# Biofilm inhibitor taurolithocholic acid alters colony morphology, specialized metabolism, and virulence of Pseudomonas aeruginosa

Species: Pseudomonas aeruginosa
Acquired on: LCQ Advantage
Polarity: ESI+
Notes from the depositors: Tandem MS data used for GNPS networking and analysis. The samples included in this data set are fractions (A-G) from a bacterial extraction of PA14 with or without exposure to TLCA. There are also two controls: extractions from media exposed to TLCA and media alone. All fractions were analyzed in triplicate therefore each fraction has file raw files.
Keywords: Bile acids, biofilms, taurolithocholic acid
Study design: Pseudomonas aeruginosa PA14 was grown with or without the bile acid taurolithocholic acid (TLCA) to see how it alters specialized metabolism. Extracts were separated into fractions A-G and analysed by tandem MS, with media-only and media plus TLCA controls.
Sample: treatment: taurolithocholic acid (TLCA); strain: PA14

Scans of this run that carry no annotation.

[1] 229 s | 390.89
112.53 6
129.65 7
146.86 7
148.99 100
166.61 22
217.10 3
243.88 33
244.82 10
260.13 3
260.74 3
278.15 8
278.80 62
297.67 10
298.99 3
335.11 12
361.46 9
365.59 6
391.15 5

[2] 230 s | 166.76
86.87 12
104.81 11
106.89 7
120.08 32
120.90 29
124.84 4
130.75 18
133.87 12
134.64 76
137.27 16
148.67 100
149.55 7
151.07 15
152.47 81

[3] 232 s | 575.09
197.85 11
216.94 6
225.86 25
233.78 6
244.97 16
245.94 6
313.18 7
322.82 6
324.29 13
331.03 100
342.02 8
410.94 5
428.10 83
428.99 13
470.18 70
529.63 7
539.02 13
557.13 44

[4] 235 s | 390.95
146.92 17
148.94 100
165.65 5
166.63 24
216.57 6
227.08 7
243.89 26
244.93 11
250.93 4
260.56 19
263.01 5
277.06 5
278.15 10
278.77 34
353.77 5
366.85 5
373.29 5
375.94 4

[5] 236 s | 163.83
54.76 4
72.64 8
88.80 15
99.95 3
100.75 8
104.93 23
106.72 91
118.56 6
119.40 16
122.02 5
130.89 22
131.75 14
132.79 10
133.74 45
134.92 14
144.92 30
148.52 11
149.55 100

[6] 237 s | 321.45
263.52 33
275.72 9
276.76 25
291.58 20
295.57 40
298.58 7
305.83 100
309.49 19
310.45 13
313.62 43
314.27 19

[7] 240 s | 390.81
146.81 37
148.33 7
148.95 100
149.85 8
166.51 23
180.78 9
225.31 8
244.05 10
244.92 20
259.97 7
276.76 7
278.13 31
278.89 57
313.56 15
335.15 11
355.96 10
372.01 8
375.49 18

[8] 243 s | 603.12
227.08 12
232.71 22
243.92 40
260.75 32
358.00 15
360.23 11
370.78 3
406.92 100
428.96 3
504.06 24
586.39 5

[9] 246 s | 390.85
112.56 14
146.76 14
149.02 58
156.52 3
160.19 11
164.21 4
165.86 28
166.72 45
190.86 2
216.01 15
244.35 8
260.68 36
277.22 5
278.86 100
288.79 3
345.69 4
363.99 10
373.11 14

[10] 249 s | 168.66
69.82 3
80.84 4
106.33 11
109.04 3
112.67 3
122.62 6
123.59 4
131.66 3
132.72 7
134.63 6
136.94 13
149.62 4
150.75 100
153.49 8
154.50 11

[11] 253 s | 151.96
94.23 8
106.84 11
108.89 17
122.73 4
132.79 22
134.76 100
148.94 3

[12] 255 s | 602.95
233.04 12
243.97 100
260.89 11
324.86 3
342.14 6
359.08 4
360.20 3
371.08 2
388.99 15
389.80 3
406.90 91
439.79 8
475.29 4
503.35 6
504.04 44
586.02 4

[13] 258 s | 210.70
80.85 4
122.85 4
138.69 4
140.81 3
148.91 100
168.55 19
173.85 8
177.62 10
192.10 30
192.85 19
195.01 4
195.64 3

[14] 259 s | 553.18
210.93 5
212.83 16
226.79 10
243.95 100
244.97 32
342.87 86
370.00 4
379.11 11
407.13 3
440.04 11
445.64 5
480.77 8
490.42 19
509.46 10
523.84 6
534.02 18

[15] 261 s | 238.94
116.61 10
162.81 100
174.86 8
196.51 3
206.84 5
219.87 4
220.58 3
221.71 15
224.23 5

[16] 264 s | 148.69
83.89 5
102.00 4
104.93 13
106.90 5
116.48 100
121.16 5
130.73 18
131.54 4
134.49 79

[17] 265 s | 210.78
72.61 4
86.02 9
97.52 6
118.88 8
124.81 10
140.83 26
148.91 100
163.70 11
167.78 10
171.83 3
175.09 4
177.80 8
180.14 4
182.84 5
191.64 2
192.82 45
195.36 12
198.39 8

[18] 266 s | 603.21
233.13 3
244.05 62
260.90 9
360.01 13
371.46 16
406.97 100
428.75 7
457.15 3
475.19 10
486.93 6
503.97 21
517.12 5
585.27 6
586.22 8

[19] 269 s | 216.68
83.60 6
126.82 4
132.77 11
142.52 6
159.72 10
171.93 15
182.55 7
198.59 100
200.85 5

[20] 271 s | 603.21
159.13 5
243.91 75
259.82 7
260.93 15
359.88 16
389.91 5
407.08 100
416.84 2
429.18 5
456.97 18
475.03 7
485.93 8
504.18 9
557.15 3
578.80 3
586.13 14
588.97 9

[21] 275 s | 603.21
196.69 11
243.96 100
260.80 17
359.87 17
388.10 8
390.15 4
407.04 82
456.91 2
475.26 2
504.02 19
572.98 11
584.77 3
586.21 18

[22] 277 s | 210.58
70.77 2
104.57 7
115.91 3
120.97 3
135.19 3
146.91 3
148.92 100
158.86 2
164.98 19
168.83 7
174.79 8
177.66 15
182.58 10
192.87 21
195.40 37

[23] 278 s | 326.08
115.71 10
182.86 19
210.86 100
212.93 17
234.04 3
261.15 5
293.65 6
297.09 18
298.01 4
307.94 2
310.76 2
315.47 5
316.55 4

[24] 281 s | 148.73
92.78 16
107.01 10
114.72 5
116.61 100
119.46 21
120.85 4
130.05 27
130.86 17
132.45 3
134.52 100
148.52 22

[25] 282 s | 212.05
132.86 14
140.73 8
141.94 12
149.16 57
149.90 14
150.76 42
158.70 5
165.15 19
168.50 42
176.38 30
179.82 5
180.74 16
182.97 7
184.40 66
194.43 100
195.14 48
197.09 15
202.11 14

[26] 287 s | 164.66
86.71 6
89.85 10
104.62 9
117.53 6
118.57 7
119.56 7
128.93 6
131.67 74
132.74 18
133.60 56
136.73 21
146.64 31
147.52 8
149.61 100
150.50 38
164.72 11

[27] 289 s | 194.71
130.94 17
132.75 9
134.61 9
137.81 14
161.54 84
162.76 37
166.30 23
176.79 27
179.55 100
180.56 3

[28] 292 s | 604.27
197.01 5
243.93 33
244.96 35
260.99 11
261.78 7
350.58 12
359.99 9
360.92 15
407.09 75
407.93 100
428.45 4
456.93 11
458.10 6
488.95 15
503.67 5
505.15 18
587.06 7
594.57 14

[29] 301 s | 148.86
79.41 11
86.67 17
104.28 5
116.67 79
120.80 23
129.96 39
130.78 7
131.96 17
134.61 100

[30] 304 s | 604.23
226.95 3
243.95 51
244.94 9
260.98 4
360.05 9
390.12 2
406.26 3
407.00 100
408.09 29
430.10 3
457.16 3
458.25 4
503.95 11
505.04 4
573.95 4
585.14 6
586.04 17
587.15 9
